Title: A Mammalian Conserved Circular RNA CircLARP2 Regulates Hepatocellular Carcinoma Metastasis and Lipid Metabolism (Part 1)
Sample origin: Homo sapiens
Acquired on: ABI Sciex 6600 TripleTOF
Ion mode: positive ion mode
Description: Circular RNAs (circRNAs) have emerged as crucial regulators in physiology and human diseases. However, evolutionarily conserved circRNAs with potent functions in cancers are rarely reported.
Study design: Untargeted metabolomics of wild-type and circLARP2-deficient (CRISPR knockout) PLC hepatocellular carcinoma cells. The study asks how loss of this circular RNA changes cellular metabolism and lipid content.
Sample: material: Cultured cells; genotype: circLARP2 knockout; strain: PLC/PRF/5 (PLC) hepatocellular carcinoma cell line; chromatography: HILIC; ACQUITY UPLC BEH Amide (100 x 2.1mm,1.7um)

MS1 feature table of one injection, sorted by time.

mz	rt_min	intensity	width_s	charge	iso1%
693.810	4.92	4.8e3	3	-	-
136.521	4.92	4.6e3	11	-	-
495.859	4.92	3.9e3	6	-	-
593.837	4.92	3.9e3	7	-	-
301.908	4.92	3.6e3	5	-	-
784.851	4.92	3.2e3	8	-	-
219.024	4.92	2.6e3	5	-	-
943.821	4.92	2.4e3	5	-	-
550.948	4.92	2.3e3	3	-	-
397.110	4.93	1.1e4	3	-	-
710.819	4.93	7.1e3	4	-	-
614.840	4.93	5.8e3	3	-	-
765.875	4.93	4.7e3	3	-	-
904.778	4.93	4.2e3	3	-	-
595.838	4.93	3.3e3	5	-	-
691.037	4.93	3.2e3	3	-	-
863.853	4.93	3.0e3	3	-	-
91.053	4.93	2.7e3	8	-	-
268.141	4.93	2.4e3	4	-	-
399.883	4.93	2.3e3	5	-	-
471.952	4.95	1.7e4	3	-	-
299.910	4.95	1.5e4	6	-	-
708.821	4.95	1.5e4	3	-	-
573.900	4.95	1.3e4	3	-	-
438.025	4.95	1.3e4	3	-	-
571.924	4.95	1.2e4	3	-	-
445.190	4.95	1.0e4	3	-	-
806.800	4.95	8.7e3	4	1	23
119.049	4.95	6.5e3	8	-	-
671.885	4.95	5.8e3	5	-	-
516.870	4.95	4.4e3	3	-	-
888.801	4.95	3.6e3	3	-	-
731.902	4.95	3.2e3	2	-	-
767.872	4.95	3.0e3	5	-	-
906.777	4.95	3.0e3	4	-	-
650.785	4.95	2.8e3	3	-	-
865.852	4.95	2.2e3	3	-	-
553.955	4.96	2.0e4	3	-	-
201.933	4.96	1.9e4	5	-	-
276.000	4.96	1.7e4	3	-	-
692.848	4.96	1.3e4	2	-	-
375.971	4.96	1.2e4	4	-	-
520.031	4.96	9.5e3	3	-	-
653.929	4.96	6.8e3	3	-	-
279.972	4.96	6.7e3	3	-	-
374.979	4.96	4.5e3	3	-	-
535.949	4.96	4.2e3	5	-	-
84.910	4.96	2.5e3	9	-	-
353.115	4.97	1.9e4	4	-	-
400.919	4.97	1.3e4	3	-	-
160.901	4.97	1.1e4	3	-	-
504.058	4.97	1.0e4	3	-	-
602.032	4.97	7.3e3	2	-	-
527.195	4.97	6.2e3	4	-	-
126.021	4.97	5.9e3	4	-	-
539.978	4.97	4.0e3	4	-	-
324.079	4.98	1.9e4	4	-	-
619.982	4.98	1.7e4	3	-	-
742.903	4.98	1.5e4	3	-	-
406.022	4.98	1.3e4	3	-	-
646.928	4.98	1.2e4	3	-	-
384.947	4.98	1.0e4	3	-	-
375.095	4.98	9.2e3	4	-	-
488.083	4.98	8.7e3	3	-	-
686.008	4.98	8.0e3	4	-	-
429.218	4.98	5.9e3	3	-	-
145.051	4.98	5.8e3	6	-	-
185.959	4.98	5.7e3	3	-	-
406.082	4.98	5.4e3	4	-	-
611.945	4.98	5.4e3	3	-	-
241.009	4.98	5.1e3	4	-	-
222.012	4.98	3.0e3	3	-	-
85.027	4.98	2.8e3	4	-	-
506.032	4.99	1.4e4	4	-	-
890.935	4.99	1.4e4	3	-	-
510.006	4.99	1.3e4	4	-	-
670.039	4.99	9.5e3	4	-	-
712.957	4.99	9.2e3	3	-	-
144.927	4.99	8.6e3	4	-	-
752.041	4.99	7.7e3	3	-	-
349.965	4.99	6.5e3	3	-	-
169.985	4.99	6.3e3	4	-	-
768.013	4.99	6.1e3	3	-	-
1062.932	4.99	4.1e3	3	-	-
397.075	4.99	4.1e3	5	-	-
958.962	4.99	4.1e3	3	-	-
122.963	4.99	3.6e3	5	-	-
674.008	4.99	3.6e3	3	-	-
447.166	4.99	2.8e3	3	-	-
248.029	4.99	2.6e3	7	-	-
956.964	5.01	1.6e4	3	-	-
554.113	5.01	1.3e4	4	-	-
1038.966	5.01	1.2e4	3	-	-
472.109	5.01	1.2e4	3	-	-
227.047	5.01	1.1e4	5	-	-
203.970	5.01	1.0e4	6	-	-
636.115	5.01	9.9e3	3	-	-
964.953	5.01	8.5e3	3	-	-
579.997	5.01	8.5e3	3	-	-
225.032	5.01	7.8e3	6	-	-
882.948	5.01	7.6e3	3	-	-
800.945	5.01	7.6e3	3	-	-
497.995	5.01	7.5e3	3	-	-
333.988	5.01	6.2e3	4	-	-
1128.956	5.01	5.7e3	4	-	-
244.051	5.01	5.7e3	4	-	-
834.042	5.01	5.4e3	3	-	-
1120.965	5.01	5.3e3	3	-	-
412.031	5.01	4.6e3	5	-	-
756.013	5.01	4.3e3	3	-	-
344.982	5.01	3.3e3	9	-	-
998.044	5.01	3.0e3	5	-	-
494.035	5.02	1.7e4	6	-	-
1105.004	5.02	1.5e4	5	1	32
736.067	5.02	1.1e4	10	1	30
818.064	5.02	8.5e3	9	-	-
390.108	5.02	7.0e3	5	-	-
636.053	5.02	6.5e3	6	1	41
658.037	5.02	5.8e3	5	-	-
740.039	5.02	5.3e3	6	-	-
408.057	5.02	4.7e3	4	-	-
698.977	5.02	4.5e3	3	-	-
1063.992	5.02	4.1e3	4	-	-
135.001	5.02	3.7e3	8	-	-
370.045	5.02	3.7e3	4	-	-
601.987	5.02	3.6e3	5	-	-
817.989	5.02	3.2e3	3	-	-
508.984	5.02	2.7e3	8	-	-
355.986	5.02	2.7e3	5	-	-
120.102	5.02	2.3e3	12	-	-
654.063	5.03	1.7e4	10	1	22
1187.003	5.03	9.1e3	5	1	44
933.003	5.03	8.2e3	7	-	-
809.999	5.03	8.0e3	5	-	-
832.025	5.03	8.0e3	5	-	-
892.004	5.03	7.3e3	7	1	29
1015.010	5.03	6.8e3	9	2	76
576.033	5.03	6.0e3	5	-	-
1097.007	5.03	5.4e3	7	-	-
1194.982	5.03	5.3e3	5	-	-
529.330	5.03	4.5e3	2	-	-
309.051	5.03	4.4e3	5	-	-
785.981	5.03	4.3e3	3	-	-
299.007	5.03	4.3e3	7	-	-
728.002	5.03	4.3e3	6	-	-
904.049	5.03	3.6e3	6	-	-
422.019	5.03	3.5e3	5	-	-
810.501	5.03	3.4e3	7	-	-
539.970	5.03	3.1e3	5	-	-
616.050	5.03	2.8e3	5	-	-
683.992	5.03	2.7e3	3	-	-
329.016	5.03	2.7e3	5	-	-
800.060	5.03	2.7e3	5	-	-
545.013	5.03	2.6e3	7	-	-
390.988	5.03	2.5e3	3	-	-
810.006	5.04	9.3e3	7	-	-
851.003	5.04	8.4e3	7	2	60
750.029	5.04	8.0e3	11	1	26
1078.035	5.04	6.6e3	4	1	23
974.007	5.04	6.0e3	6	2	64
1138.007	5.04	5.8e3	6	2	75
412.025	5.04	5.3e3	5	-	-
635.045	5.04	5.2e3	7	-	-
822.044	5.04	5.2e3	3	-	-
1179.012	5.04	5.1e3	7	-	-
1064.071	5.04	4.7e3	7	-	-
491.063	5.04	3.7e3	5	-	-
587.022	5.04	3.6e3	6	-	-
769.498	5.04	3.5e3	5	-	-
472.051	5.04	3.4e3	5	-	-
590.986	5.04	3.2e3	7	-	-
718.057	5.04	3.1e3	7	-	-
1097.525	5.04	3.0e3	7	-	-
1179.512	5.04	3.0e3	5	-	-
818.978	5.04	2.8e3	8	-	-
840.019	5.04	2.8e3	7	-	-
1006.029	5.04	2.7e3	5	-	-
205.066	5.05	1.9e4	10	1	13
203.051	5.05	1.3e4	11	-	-
504.018	5.05	1.3e4	5	-	-
176.007	5.05	1.2e4	5	-	-
668.022	5.05	1.0e4	3	-	-
914.035	5.05	6.6e3	9	1	36
389.034	5.05	4.3e3	5	-	-
1056.508	5.05	4.0e3	5	-	-
272.004	5.05	3.8e3	3	-	-
919.522	5.05	3.6e3	3	2	64
493.024	5.05	2.7e3	6	-	-
138.052	5.05	2.5e3	5	-	-
116.069	5.06	1.5e4	6	-	-
953.099	5.06	7.7e3	5	1	30
70.064	5.06	7.1e3	5	-	-
1035.100	5.06	5.2e3	5	-	-
395.056	5.06	4.4e3	4	-	-
1004.012	5.06	3.6e3	5	-	-
1086.024	5.06	3.6e3	5	-	-
1168.021	5.06	3.4e3	5	-	-
582.989	5.06	3.1e3	11	-	-
939.057	5.06	3.0e3	4	-	-
833.032	5.06	2.8e3	5	-	-
